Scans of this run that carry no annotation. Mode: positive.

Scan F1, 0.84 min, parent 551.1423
mz | Abund %
--- | ---
331.1310 | 16
387.1954 | 10
393.0868 | 10
395.1030 | 20
433.1543 | 10
449.1489 | 25
451.1649 | 100
453.1649 | 44
491.1223 | 9
524.2599 | 16

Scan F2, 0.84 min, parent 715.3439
mz | Abund %
--- | ---
331.1327 | 7
395.1006 | 13
437.1942 | 100
449.1471 | 17
451.1629 | 71
453.1653 | 48
491.1242 | 15
524.2593 | 13
551.2607 | 29
715.3531 | 11

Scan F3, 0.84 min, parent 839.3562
mz | Abund %
--- | ---
425.1480 | 28
437.1931 | 100
449.1540 | 9
451.1641 | 30
453.1677 | 62
455.1672 | 8
491.1246 | 5
551.2643 | 15
715.3568 | 5
839.3449 | 9

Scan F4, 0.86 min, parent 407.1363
mz | Abund %
--- | ---
187.0029 | 5
242.2479 | 21
249.1867 | 5
281.2464 | 5
290.2695 | 100
299.1655 | 8
299.2584 | 14
351.0978 | 8
361.1830 | 6
407.1350 | 64

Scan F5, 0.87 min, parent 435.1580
mz | Abund %
--- | ---
119.0871 | 3
120.0902 | 2
121.0933 | 1
135.0805 | 1
136.0837 | 1
290.2692 | 3
407.1396 | 6
407.1807 | 15
418.2197 | 10
435.1577 | 100

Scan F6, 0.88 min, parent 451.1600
mz | Abund %
--- | ---
175.0157 | 5
331.1319 | 14
377.0901 | 6
387.1939 | 7
395.1017 | 17
418.2240 | 9
433.1555 | 6
434.1786 | 7
435.1583 | 100
451.1617 | 85

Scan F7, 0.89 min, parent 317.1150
mz | Abund %
--- | ---
137.1306 | 5
163.0766 | 40
173.1535 | 4
213.2353 | 5
250.1868 | 6
257.1918 | 4
282.2454 | 10
300.2266 | 5
300.2659 | 41
317.1145 | 100

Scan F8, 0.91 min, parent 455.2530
mz | Abund %
--- | ---
59.0639 | 41
133.0656 | 18
235.1343 | 2
251.1289 | 35
339.1964 | 1
367.1913 | 2
381.1092 | 5
385.2028 | 12
402.2263 | 4
455.2538 | 100

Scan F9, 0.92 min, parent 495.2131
mz | Abund %
--- | ---
251.1283 | 1
435.1585 | 4
437.1888 | 2
455.1692 | 47
455.2536 | 39
495.2134 | 100

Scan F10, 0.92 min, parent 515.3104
mz | Abund %
--- | ---
59.0638 | 19
409.1777 | 1
435.1566 | 4
437.1945 | 2
455.1681 | 11
455.2558 | 10
473.1497 | 2
495.2145 | 70
498.3698 | 1
515.3100 | 100

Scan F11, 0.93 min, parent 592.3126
mz | Abund %
--- | ---
88.1140 | 5
455.1676 | 3
455.2524 | 3
473.1446 | 2
495.2121 | 26
515.1917 | 7
515.3106 | 100
515.3909 | 3
592.3113 | 14

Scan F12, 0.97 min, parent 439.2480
mz | Abund %
--- | ---
119.0861 | 39
133.0654 | 8
261.1115 | 22
263.1287 | 2
305.1770 | 3
365.1361 | 100
439.2470 | 38

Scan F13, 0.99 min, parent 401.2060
mz | Abund %
--- | ---
59.0632 | 72
88.1135 | 20
133.0652 | 9
163.0752 | 100
318.3018 | 12
343.1555 | 39
367.2775 | 9
384.3050 | 7
384.3324 | 22
401.2056 | 27

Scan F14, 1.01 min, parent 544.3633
mz | Abund %
--- | ---
88.1138 | 21
453.1667 | 100
469.2525 | 3
486.2992 | 20
486.3672 | 3
544.3598 | 66

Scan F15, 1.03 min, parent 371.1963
mz | Abund %
--- | ---
59.0632 | 100
133.0656 | 6
157.1013 | 5
159.1180 | 4
185.1359 | 4
315.1349 | 6
337.1304 | 7
337.1788 | 3
337.2153 | 38
371.1985 | 28

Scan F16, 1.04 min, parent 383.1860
mz | Abund %
--- | ---
133.0653 | 22
157.1007 | 12
185.1331 | 12
301.1407 | 94
315.1341 | 20
337.1241 | 10
337.1508 | 9
337.2165 | 63
371.1976 | 100
371.2658 | 10

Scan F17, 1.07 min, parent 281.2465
mz | Abund %
--- | ---
57.0725 | 12
121.0273 | 5
149.0228 | 86
150.0269 | 91
151.0295 | 100
165.1269 | 5
206.0867 | 6
207.0937 | 12
239.1457 | 13
281.2469 | 12

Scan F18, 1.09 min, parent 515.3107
mz | Abund %
--- | ---
59.0632 | 41
264.1336 | 14
335.1285 | 25
351.1004 | 25
398.2063 | 86
398.3295 | 21
423.3329 | 17
440.2888 | 21
440.3543 | 38
515.3125 | 100

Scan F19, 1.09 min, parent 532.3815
mz | Abund %
--- | ---
283.1819 | 14
335.1280 | 20
351.0996 | 18
398.2029 | 59
398.3269 | 19
423.3377 | 20
440.2744 | 9
440.3582 | 24
515.3151 | 100
532.3868 | 50

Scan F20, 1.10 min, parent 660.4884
mz | Abund %
--- | ---
335.1277 | 16
351.0974 | 18
398.2068 | 46
398.3316 | 9
423.3329 | 19
440.3455 | 15
440.3667 | 19
515.3120 | 100
532.3915 | 68
660.4794 | 32

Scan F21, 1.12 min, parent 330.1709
mz | Abund %
--- | ---
91.0560 | 60
149.0236 | 100
205.0862 | 37
211.1099 | 3
239.0706 | 4
267.1709 | 5
300.2603 | 15
313.1435 | 54
313.2393 | 4
317.1150 | 41

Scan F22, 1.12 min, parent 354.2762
mz | Abund %
--- | ---
88.1137 | 20
149.0235 | 100
205.0854 | 35
267.1698 | 5
299.2166 | 4
300.2604 | 11
313.1431 | 69
313.2712 | 6
317.1158 | 29
337.2237 | 9

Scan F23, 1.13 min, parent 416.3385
mz | Abund %
--- | ---
119.0868 | 92
120.0891 | 46
173.1310 | 16
215.1445 | 25
219.1365 | 19
313.1265 | 100
317.1195 | 20
369.1936 | 26
386.2111 | 31
416.3401 | 38

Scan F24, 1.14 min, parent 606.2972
mz | Abund %
--- | ---
162.9568 | 4
385.2717 | 93
387.2778 | 20
511.3901 | 5
526.2905 | 56
528.2970 | 17
528.3510 | 3
528.4088 | 21
547.2208 | 21
606.2899 | 100

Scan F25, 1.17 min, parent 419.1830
mz | Abund %
--- | ---
199.0739 | 23
207.1008 | 16
263.1274 | 19
274.2774 | 8
299.1622 | 29
317.1141 | 9
397.1997 | 100
399.2042 | 17
399.2500 | 93
419.1815 | 93

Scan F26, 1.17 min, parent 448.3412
mz | Abund %
--- | ---
85.0301 | 3
199.0736 | 2
263.1320 | 3
299.1629 | 4
397.2014 | 18
399.2069 | 3
399.2498 | 16
399.3134 | 1
419.1847 | 24
448.3425 | 100

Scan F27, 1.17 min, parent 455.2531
mz | Abund %
--- | ---
59.0634 | 23
119.0869 | 3
299.1636 | 3
397.2021 | 11
399.2526 | 10
419.1843 | 15
448.3423 | 100
455.2527 | 17

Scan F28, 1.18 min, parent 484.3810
mz | Abund %
--- | ---
88.1137 | 7
397.1994 | 7
399.2535 | 6
419.1840 | 11
448.3368 | 100
455.1697 | 19
455.2452 | 44
467.3612 | 10
472.3425 | 74
484.3857 | 22

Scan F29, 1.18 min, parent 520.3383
mz | Abund %
--- | ---
184.0733 | 85
397.2031 | 10
448.3407 | 76
455.1799 | 14
455.2430 | 29
467.3542 | 13
472.3401 | 76
484.3817 | 41
503.2231 | 12
520.3362 | 100

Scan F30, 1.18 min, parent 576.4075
mz | Abund %
--- | ---
184.0739 | 68
448.3394 | 6
455.2494 | 4
472.3405 | 6
484.3779 | 2
520.3409 | 13
526.3314 | 5
544.3401 | 100
576.4083 | 9

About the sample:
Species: Mus musculus
Material: retinal tissue
Method: QTOF positive mode
Time: 1 year old
Genotype: ABCA1/ABCG1 double knockout, macrophage specific (LysM Cre)
Sex: female
Study: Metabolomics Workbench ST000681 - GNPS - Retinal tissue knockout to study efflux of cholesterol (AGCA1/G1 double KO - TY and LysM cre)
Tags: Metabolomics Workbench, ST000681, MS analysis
